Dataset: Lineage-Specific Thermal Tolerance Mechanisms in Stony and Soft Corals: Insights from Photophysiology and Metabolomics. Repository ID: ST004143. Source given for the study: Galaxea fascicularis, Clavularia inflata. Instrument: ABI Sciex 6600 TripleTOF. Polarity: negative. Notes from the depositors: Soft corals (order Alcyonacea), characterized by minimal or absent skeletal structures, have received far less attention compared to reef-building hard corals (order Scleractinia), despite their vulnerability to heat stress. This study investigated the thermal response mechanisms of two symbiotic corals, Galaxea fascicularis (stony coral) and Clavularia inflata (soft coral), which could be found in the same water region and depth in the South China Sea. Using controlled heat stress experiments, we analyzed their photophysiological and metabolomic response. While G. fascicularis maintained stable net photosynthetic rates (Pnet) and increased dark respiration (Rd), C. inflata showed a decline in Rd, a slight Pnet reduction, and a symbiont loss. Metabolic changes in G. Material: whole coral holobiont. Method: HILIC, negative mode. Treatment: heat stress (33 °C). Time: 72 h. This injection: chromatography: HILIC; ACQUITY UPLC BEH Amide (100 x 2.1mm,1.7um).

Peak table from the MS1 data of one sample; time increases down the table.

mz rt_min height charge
348.054 5.30 8.1e3 -
374.203 5.30 6.6e3 1
683.278 5.30 5.4e3 1
611.223 5.30 4.2e3 -
307.077 5.30 3.9e3 -
329.058 5.30 3.6e3 -
167.058 5.30 3.6e3 -
326.073 5.30 2.8e3 -
544.269 5.30 2.7e3 -
270.078 5.30 2.5e3 -
243.312 5.30 2.5e3 -
528.293 5.30 2.4e3 -
496.246 5.30 2.0e3 -
266.062 5.30 1.9e3 -
347.059 5.30 1.7e3 -
1081.591 5.30 1.7e3 -
821.341 5.30 1.6e3 -
517.205 5.30 1.5e3 -
150.055 5.31 1.7e4 1
742.405 5.31 1.5e4 1
587.274 5.31 9.8e3 1
641.346 5.31 8.4e3 1
200.091 5.31 6.1e3 -
615.305 5.31 5.9e3 -
182.081 5.31 4.2e3 -
620.268 5.31 3.9e3 1
530.256 5.31 3.9e3 -
235.080 5.31 3.7e3 -
168.066 5.31 3.0e3 -
294.154 5.31 2.4e3 -
739.368 5.31 1.8e3 -
487.248 5.31 1.6e3 -
175.060 5.31 1.5e3 -
686.386 5.33 3.6e3 -
927.469 5.33 2.7e3 1
205.082 5.33 1.9e3 -
683.440 5.34 6.4e3 1
264.052 5.35 2.4e3 -
238.884 5.38 1.8e3 -
220.886 5.39 3.9e3 -
358.196 5.40 4.1e3 -
214.927 5.40 1.9e3 -
312.903 5.40 1.6e3 -
256.937 5.42 4.0e3 -
234.133 5.42 1.7e3 -
160.948 5.43 1.3e4 1
634.708 5.43 3.6e3 -
636.690 5.43 3.1e3 -
732.688 5.43 2.3e3 -
318.861 5.43 1.9e3 -
736.648 5.43 1.7e3 -
538.724 5.43 1.6e3 -
436.775 5.44 1.2e4 -
179.055 5.44 7.9e3 1
474.734 5.44 7.4e3 -
536.732 5.44 5.6e3 -
438.769 5.44 3.1e3 -
352.941 5.44 2.2e3 -
734.664 5.44 2.1e3 -
256.990 5.44 1.8e3 1
354.965 5.44 1.8e3 -
772.623 5.44 1.5e3 -
334.836 5.45 2.4e4 1
336.818 5.45 2.4e4 -
294.901 5.45 2.3e4 1
252.891 5.45 1.9e4 1
392.877 5.45 1.5e4 1
434.795 5.45 1.4e4 1
350.866 5.45 1.4e4 1
432.811 5.45 1.3e4 1
394.863 5.45 1.3e4 1
114.980 5.45 1.3e4 -
292.825 5.45 9.7e3 -
448.841 5.45 8.4e3 1
196.925 5.45 8.3e3 -
116.959 5.45 8.2e3 -
310.932 5.45 8.2e3 -
472.746 5.45 7.2e3 -
390.801 5.45 7.1e3 -
530.786 5.45 6.8e3 1
572.710 5.45 6.8e3 -
408.907 5.45 6.7e3 -
490.852 5.45 6.2e3 1
338.814 5.45 5.9e3 -
492.841 5.45 5.4e3 -
630.749 5.45 5.0e3 -
154.914 5.45 4.9e3 -
398.820 5.45 4.7e3 -
574.690 5.45 4.3e3 -
570.721 5.45 4.3e3 -
212.956 5.45 4.1e3 -
488.777 5.45 4.1e3 -
299.000 5.45 3.8e3 1
546.818 5.45 3.7e3 -
512.680 5.45 3.7e3 -
392.801 5.45 3.5e3 -
254.966 5.45 3.3e3 -
670.679 5.45 3.3e3 -
588.827 5.45 3.3e3 -
354.914 5.45 2.8e3 -
506.883 5.45 2.4e3 -
710.623 5.45 2.4e3 -
610.659 5.45 2.3e3 -
300.859 5.45 2.3e3 -
674.645 5.45 2.2e3 -
528.710 5.45 2.2e3 -
338.934 5.45 2.1e3 -
668.697 5.45 1.8e3 -
548.814 5.45 1.8e3 -
644.794 5.45 1.8e3 -
770.646 5.45 1.8e3 -
810.580 5.45 1.5e3 -
396.975 5.45 1.4e3 -
296.882 5.46 1.9e4 -
158.970 5.46 1.5e4 1
298.860 5.46 1.2e4 -
374.770 5.46 1.2e4 -
532.771 5.46 8.7e3 1
198.904 5.46 7.8e3 -
534.753 5.46 7.1e3 1
396.840 5.46 6.7e3 -
632.727 5.46 4.6e3 -
670.684 5.46 4.0e3 -
430.736 5.46 3.7e3 -
628.761 5.46 3.4e3 -
590.818 5.46 2.6e3 -
476.727 5.46 2.6e3 -
586.751 5.46 2.5e3 -
730.707 5.46 2.3e3 -
314.978 5.46 2.1e3 -
728.725 5.46 2.0e3 -
712.606 5.46 2.0e3 -
592.798 5.46 2.0e3 -
410.902 5.46 1.9e3 -
272.969 5.46 1.8e3 -
192.956 5.46 1.8e3 -
808.598 5.46 1.7e3 -
626.688 5.46 1.7e3 -
708.631 5.46 1.7e3 -
588.748 5.46 1.5e3 -
848.537 5.46 1.4e3 -
370.942 5.46 1.4e3 -
376.769 5.47 4.4e3 -
612.647 5.47 3.4e3 -
672.666 5.47 3.1e3 -
494.820 5.47 2.4e3 -
490.774 5.47 2.1e3 -
514.682 5.47 2.1e3 -
418.808 5.47 2.0e3 -
458.744 5.47 1.6e3 -
516.781 5.47 1.6e3 -
768.659 5.47 1.5e3 -
320.832 5.48 2.3e3 -
270.144 5.49 3.7e3 -
245.041 5.49 3.3e3 -
151.050 5.49 1.9e3 -
296.924 5.49 1.6e3 1
977.466 5.51 1.7e3 -
625.134 5.52 2.8e3 -
685.154 5.53 7.6e3 1
237.060 5.53 2.3e3 -
175.071 5.53 1.6e3 -
293.111 5.53 1.6e3 -
647.198 5.54 1.9e4 1
745.174 5.54 1.5e3 -
650.172 5.55 8.5e3 1
895.517 5.55 5.5e3 1
339.901 5.56 3.0e3 -
485.304 5.58 8.4e3 1
637.253 5.58 3.9e3 1
697.421 5.58 1.9e3 1
570.253 5.58 1.7e3 -
153.066 5.59 4.8e3 -
544.267 5.59 3.6e3 1
135.029 5.59 3.1e3 -
303.128 5.59 3.0e3 -
499.318 5.59 2.5e3 -
415.191 5.59 2.2e3 -
428.283 5.59 1.7e3 -
209.031 5.59 1.6e3 -
179.055 5.60 1.7e3 -
295.076 5.60 1.6e3 -
726.445 5.60 1.4e3 -
299.085 5.61 1.0e4 1
483.189 5.61 4.1e3 1
614.380 5.61 2.4e3 1
322.089 5.61 2.2e3 -
718.245 5.61 2.1e3 -
306.114 5.61 1.7e3 -
216.097 5.61 1.7e3 -
443.220 5.61 1.6e3 -
642.320 5.61 1.4e3 -
283.112 5.62 1.5e4 1
88.040 5.62 1.1e4 -
130.061 5.62 8.6e3 -
667.408 5.62 4.6e3 1
168.016 5.62 2.8e3 -
152.036 5.62 2.7e3 -
212.053 5.62 2.5e3 -
415.117 5.62 2.4e3 -
394.158 5.62 2.4e3 -
774.337 5.62 2.3e3 1
640.397 5.63 2.6e3 -
472.239 5.65 2.8e3 -
165.018 5.66 2.1e4 1
121.029 5.66 1.4e4 1
556.340 5.66 1.2e4 1
374.168 5.66 3.7e3 -
404.174 5.66 2.6e3 1
631.314 5.66 2.0e3 1
700.323 5.66 1.9e3 -
687.326 5.66 1.4e3 -
259.128 5.67 2.1e4 1
569.245 5.67 6.1e3 -
600.365 5.67 4.5e3 1
587.274 5.67 3.7e3 -
374.165 5.67 3.6e3 -
473.232 5.67 3.4e3 -
529.329 5.67 2.7e3 1
260.129 5.67 2.3e3 -
241.118 5.67 1.9e3 -
495.181 5.67 1.8e3 -
571.282 5.67 1.8e3 -
227.101 5.67 1.5e3 -
444.279 5.68 5.3e3 1
689.358 5.68 2.1e3 -
358.168 5.68 1.9e3 -
570.356 5.68 1.5e3 -
61.989 5.69 1.5e4 -
609.367 5.69 5.3e3 1
489.226 5.69 4.6e3 1
444.276 5.69 3.5e3 1
589.236 5.69 2.5e3 -
154.946 5.69 2.1e3 -
516.237 5.69 1.7e3 -
439.089 5.69 1.5e3 -
539.316 5.69 1.5e3 -
316.149 5.69 1.5e3 -
372.186 5.70 1.7e4 1
227.048 5.70 4.4e3 -
588.311 5.70 3.5e3 1
642.347 5.70 2.1e3 1
683.403 5.71 4.5e3 1
245.058 5.71 3.6e3 -
414.269 5.71 2.6e3 -
179.049 5.71 2.3e3 -
587.294 5.71 2.1e3 -
360.150 5.72 4.0e3 -
243.017 5.72 2.3e3 -
874.471 5.72 1.5e3 1
500.244 5.72 1.5e3 -
187.107 5.73 1.4e4 1
130.050 5.73 2.9e3 -
259.011 5.73 2.6e3 -
94.980 5.73 2.5e3 -
232.092 5.73 1.5e3 -
195.050 5.73 1.4e3 -
157.061 5.74 1.7e4 1
222.097 5.74 1.4e3 -
186.087 5.75 7.7e3 -
146.081 5.75 5.5e3 -
118.050 5.75 5.1e3 -
220.118 5.75 4.3e3 -
114.936 5.75 3.9e3 -
225.098 5.75 2.9e3 -
168.076 5.75 1.9e3 -
236.991 5.76 1.6e3 -
193.071 5.76 1.6e3 -
505.205 5.77 2.1e3 -
76.970 5.78 7.7e3 -
258.181 5.78 7.2e3 -
630.375 5.78 3.6e3 -
672.351 5.78 2.8e3 -
644.391 5.78 2.4e3 -
499.320 5.78 1.7e3 -
703.373 5.78 1.5e3 -
642.389 5.78 1.5e3 -
421.166 5.79 6.8e3 1
330.164 5.79 4.3e3 1
438.206 5.79 4.2e3 1
285.026 5.79 4.2e3 -
429.206 5.79 3.8e3 -
586.349 5.79 2.4e3 -
697.420 5.79 2.3e3 -
698.418 5.79 1.7e3 -
407.155 5.79 1.5e3 -
149.071 5.80 4.1e3 -
627.378 5.80 2.7e3 -
295.004 5.81 7.1e3 -
629.358 5.81 2.7e3 -
225.087 5.81 2.2e3 -
325.091 5.81 1.5e3 -
265.077 5.81 1.5e3 -
60.993 5.83 7.1e3 -
339.033 5.83 6.0e3 -
698.873 5.83 4.7e3 2
316.051 5.83 3.6e3 -
421.027 5.83 3.1e3 -
685.419 5.83 2.9e3 1
386.091 5.83 2.5e3 -
402.029 5.83 1.6e3 -
641.393 5.84 5.0e3 -
564.136 5.84 1.7e3 -
158.045 5.85 8.5e3 1
337.903 5.85 7.0e3 -
116.930 5.85 5.6e3 -
194.905 5.85 4.8e3 1
196.108 5.85 3.3e3 -
642.345 5.85 3.1e3 -
401.195 5.85 2.6e3 -
602.347 5.85 2.3e3 -
209.065 5.85 1.9e3 -
404.101 5.86 1.9e4 1
942.509 5.86 2.2e3 -
460.165 5.86 1.5e3 -
401.126 5.87 6.1e3 -
264.923 5.87 1.9e3 -
222.913 5.87 1.8e3 -
222.968 5.87 1.8e3 -
277.084 5.87 1.7e3 -
122.967 5.88 7.5e3 -
166.956 5.88 3.1e3 -
240.962 5.88 2.7e3 -
264.977 5.88 2.1e3 -
334.894 5.89 2.1e4 -
612.793 5.89 1.5e4 -
440.858 5.89 1.4e4 -
506.828 5.89 1.2e4 -
824.718 5.89 9.7e3 -
546.820 5.89 8.2e3 -
423.108 5.89 6.2e3 -
930.683 5.89 5.6e3 -
272.920 5.89 5.4e3 -
652.784 5.89 4.7e3 -
505.110 5.89 2.9e3 -
306.988 5.89 2.8e3 -
100.985 5.89 2.7e3 -
322.964 5.89 2.5e3 -
162.959 5.89 2.4e3 -
483.130 5.89 2.1e3 -
280.957 5.89 2.0e3 -
498.898 5.91 1.9e4 1
416.896 5.91 1.9e4 -
482.867 5.91 1.8e4 -
164.977 5.91 1.6e4 -
522.859 5.91 1.1e4 -
670.834 5.91 9.7e3 -
628.822 5.91 7.9e3 -
882.759 5.91 7.5e3 -
718.754 5.91 7.0e3 -
840.749 5.91 6.3e3 -
710.825 5.91 5.9e3 -
734.786 5.91 4.7e3 -
694.795 5.91 4.6e3 -
323.018 5.91 4.4e3 -
988.723 5.91 4.3e3 -
144.975 5.91 3.6e3 -
946.713 5.91 3.5e3 -
338.997 5.91 2.9e3 -
176.983 5.91 2.7e3 -
241.017 5.91 2.7e3 -
1110.713 5.91 2.1e3 -
256.995 5.91 2.1e3 -
510.982 5.91 1.8e3 -
580.899 5.92 2.1e4 1
646.873 5.92 2.0e4 1
564.868 5.92 2.0e4 -
686.863 5.92 1.5e4 1
768.868 5.92 1.2e4 1
604.861 5.92 1.2e4 -
834.836 5.92 1.0e4 -
752.835 5.92 8.0e3 -
552.992 5.92 7.3e3 -
470.990 5.92 5.8e3 -
940.803 5.92 5.7e3 -
792.828 5.92 5.4e3 -
299.005 5.92 5.1e3 -
287.975 5.92 4.8e3 -
858.800 5.92 4.8e3 -
576.959 5.92 3.0e3 -
486.969 5.92 2.7e3 -
1046.762 5.92 2.5e3 -
515.963 5.92 2.3e3 -
526.963 5.92 1.7e3 -
662.904 5.93 2.3e4 1
283.026 5.93 1.3e4 1
369.977 5.93 1.3e4 -
850.868 5.93 1.2e4 1
916.842 5.93 9.1e3 -
569.929 5.93 7.9e3 -
642.903 5.93 7.2e3 -
589.922 5.93 7.0e3 -
601.906 5.93 6.5e3 -
675.893 5.93 6.1e3 -
654.896 5.93 5.6e3 -
1022.804 5.93 5.0e3 -
956.833 5.93 5.0e3 -
705.410 5.93 3.9e3 -
810.874 5.94 2.4e4 1
618.941 5.94 2.0e4 -
